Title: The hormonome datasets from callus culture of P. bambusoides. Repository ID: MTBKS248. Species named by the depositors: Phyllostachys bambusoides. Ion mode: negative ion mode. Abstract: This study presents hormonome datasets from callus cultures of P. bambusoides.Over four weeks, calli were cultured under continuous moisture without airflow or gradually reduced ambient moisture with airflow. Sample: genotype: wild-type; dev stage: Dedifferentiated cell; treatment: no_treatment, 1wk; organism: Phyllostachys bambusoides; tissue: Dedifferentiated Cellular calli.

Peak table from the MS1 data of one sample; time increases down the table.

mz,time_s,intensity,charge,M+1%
214.109,935,1.2e3,-,-
214.081,939,1.3e3,-,-
208.985,941,1.9e3,-,-
214.063,941,1.7e3,-,-
209.155,942,9.4e2,-,-
214.109,945,1.7e3,-,-
214.150,946,1.2e3,-,-
214.036,946,9.2e2,-,-
209.057,946,1.5e3,-,-
209.013,946,1.6e3,-,-
208.985,949,1.8e3,-,-
214.072,949,6.6e2,-,-
214.036,949,7.5e2,-,-
209.119,952,1.9e4,-,-
209.101,956,4.4e4,-,-
214.153,958,1.3e3,-,-
214.080,958,1.0e3,-,-
214.063,959,1.7e3,-,-
214.072,959,1.1e3,-,-
214.109,961,1.8e3,-,-
209.013,962,1.3e3,-,-
209.155,964,9.4e2,-,-
213.952,966,9.4e2,-,-
209.072,967,2.8e3,-,-
209.082,969,2.5e5,-,-
209.101,969,8.1e4,-,-
209.013,971,1.5e3,-,-
209.005,973,6.7e3,-,-
209.057,974,1.1e3,-,-
209.155,974,9.9e2,-,-
213.952,975,8.0e2,-,-
214.153,975,1.2e3,-,-
214.072,978,8.0e2,-,-
213.952,980,9.3e2,-,-
214.072,982,1.1e3,-,-
214.003,983,1.9e3,-,-
214.036,984,7.0e2,-,-
209.013,984,1.3e3,-,-
214.145,989,1.2e5,-,-
214.088,991,1.3e3,-,-
214.063,994,1.6e3,-,-
214.109,995,1.7e3,-,-
209.057,999,2.2e3,-,-
209.021,1001,1.1e3,-,-
209.046,1001,6.5e3,-,-
214.003,1001,1.9e3,-,-
209.155,1002,1.0e3,-,-
214.081,1002,8.1e2,-,-
214.109,1004,1.6e3,-,-
214.036,1004,8.3e2,-,-
214.153,1005,2.7e3,-,-
209.013,1007,1.4e3,-,-
208.940,1008,4.8e3,-,-
214.063,1008,1.5e3,-,-
209.101,1009,1.9e3,-,-
214.109,1012,1.3e3,-,-
209.155,1012,1.4e3,-,-
214.003,1013,1.6e3,-,-
214.072,1014,1.2e3,-,-
214.003,1018,1.5e3,-,-
214.109,1018,1.1e3,-,-
209.057,1018,1.4e3,-,-
214.081,1019,8.9e2,-,-
208.985,1020,2.1e3,-,-
333.229,1021,2.7e3,-,-
333.022,1023,1.3e3,-,-
331.119,1023,6.2e4,-,-
333.183,1024,2.1e3,-,-
333.099,1025,1.6e3,-,-
333.120,1026,3.7e3,-,-
333.111,1026,1.7e3,-,-
333.147,1026,3.8e3,-,-
331.130,1027,1.7e3,-,-
330.984,1028,1.9e3,-,-
333.147,1030,2.2e3,-,-
333.023,1030,1.9e3,-,-
333.208,1031,1.8e3,-,-
331.167,1033,2.5e3,-,-
333.147,1034,3.1e3,-,-
333.171,1034,1.3e4,-,-
333.023,1036,2.0e3,-,-
331.119,1036,1.3e5,-,-
331.249,1037,3.4e4,-,-
333.125,1037,3.2e3,-,-
333.255,1037,1.2e3,-,-
333.182,1039,1.5e3,-,-
333.229,1041,3.5e3,-,-
333.111,1043,2.3e3,-,-
331.219,1043,8.2e3,-,-
331.204,1044,1.6e3,-,-
331.156,1046,1.2e4,-,-
333.031,1048,6.8e3,-,-
333.219,1048,1.7e3,-,-
331.240,1051,3.4e6,-,-
333.245,1051,2.7e4,-,-
331.141,1052,8.0e3,-,-
331.104,1053,7.9e3,-,-
333.192,1054,7.4e4,-,-
333.229,1055,2.2e3,-,-
331.192,1056,6.2e3,-,-
333.156,1057,5.1e3,-,-
333.023,1058,2.2e3,-,-
331.000,1058,1.4e4,-,-
333.110,1059,1.2e3,-,-
331.120,1060,3.2e3,-,-
331.240,1062,2.2e6,-,-
333.245,1062,1.7e4,-,-
331.266,1063,3.5e3,-,-
333.120,1065,3.3e3,-,-
333.023,1065,1.6e3,-,-
331.131,1067,2.2e3,-,-
333.229,1067,2.2e3,-,-
330.984,1068,1.9e3,-,-
333.229,1069,2.1e3,-,-
331.240,1071,7.8e5,-,-
333.245,1071,6.1e3,-,-
333.182,1072,1.6e3,-,-
331.177,1075,8.3e4,-,-
333.111,1075,1.7e3,-,-
333.168,1081,2.6e6,-,-
331.095,1083,1.7e3,-,-
331.167,1083,1.7e3,-,-
331.192,1083,2.1e3,-,-
331.131,1084,1.7e3,-,-
331.204,1085,1.5e3,-,-
333.120,1085,4.2e3,-,-
333.229,1086,2.3e3,-,-
333.284,1089,3.0e3,-,-
331.249,1092,3.4e4,-,-
330.984,1093,2.3e3,-,-
333.156,1094,4.9e3,-,-
333.075,1095,4.0e3,-,-
333.192,1095,1.5e4,-,-
331.177,1096,5.5e4,-,-
333.135,1097,1.0e4,-,-
330.984,1097,2.2e3,-,-
333.147,1098,1.7e3,-,-
331.118,1098,6.9e3,-,-
333.182,1098,1.7e3,-,-
331.154,1099,1.5e4,-,-
333.050,1099,2.2e3,-,-
333.111,1100,1.2e3,-,-
331.204,1101,2.1e3,-,-
333.229,1104,5.3e3,-,-
333.023,1107,2.2e3,-,-
330.984,1108,1.9e3,-,-
331.167,1109,2.3e3,-,-
328.120,1113,3.2e3,-,-
322.070,1114,3.3e3,-,-
328.248,1114,1.6e3,-,-
322.130,1115,1.7e3,-,-
328.156,1115,2.5e3,-,-
328.140,1116,3.0e3,-,-
328.177,1121,1.2e4,-,-
328.168,1123,1.8e3,-,-
322.130,1125,1.9e3,-,-
328.222,1125,7.2e5,-,-
328.117,1130,2.9e3,-,-
328.139,1130,9.7e3,-,-
328.127,1131,1.5e3,-,-
322.138,1132,1.9e3,-,-
322.094,1132,9.4e2,-,-
328.148,1133,1.5e3,-,-
322.094,1137,1.6e3,-,-
328.177,1138,1.5e3,-,-
322.203,1142,6.7e3,-,-
328.149,1146,4.0e3,-,-
328.249,1147,3.4e3,-,-
322.094,1149,2.7e3,-,-
322.130,1149,5.5e3,-,-
328.120,1151,3.0e3,-,-
328.222,1158,3.9e5,-,-
322.094,1159,1.5e3,-,-
322.130,1160,2.6e3,-,-
328.177,1163,2.4e3,-,-
322.211,1164,1.6e3,-,-
328.168,1169,1.6e3,-,-
322.130,1170,1.2e4,-,-
322.175,1171,1.1e4,-,-
322.166,1172,5.3e3,-,-
322.107,1173,1.8e3,-,-
328.223,1174,4.0e6,-,-
322.203,1176,2.6e4,-,-
328.140,1181,3.6e3,-,-
328.140,1186,1.6e3,-,-
328.167,1188,1.6e3,-,-
322.130,1195,1.9e3,-,-
322.094,1196,1.3e3,-,-
322.211,1198,6.6e3,-,-
322.166,1200,2.5e3,-,-
328.149,1204,3.6e3,-,-
322.136,1204,2.7e4,-,-
328.140,1205,3.6e3,-,-
328.177,1213,1.3e3,-,-
328.222,1219,2.0e5,-,-
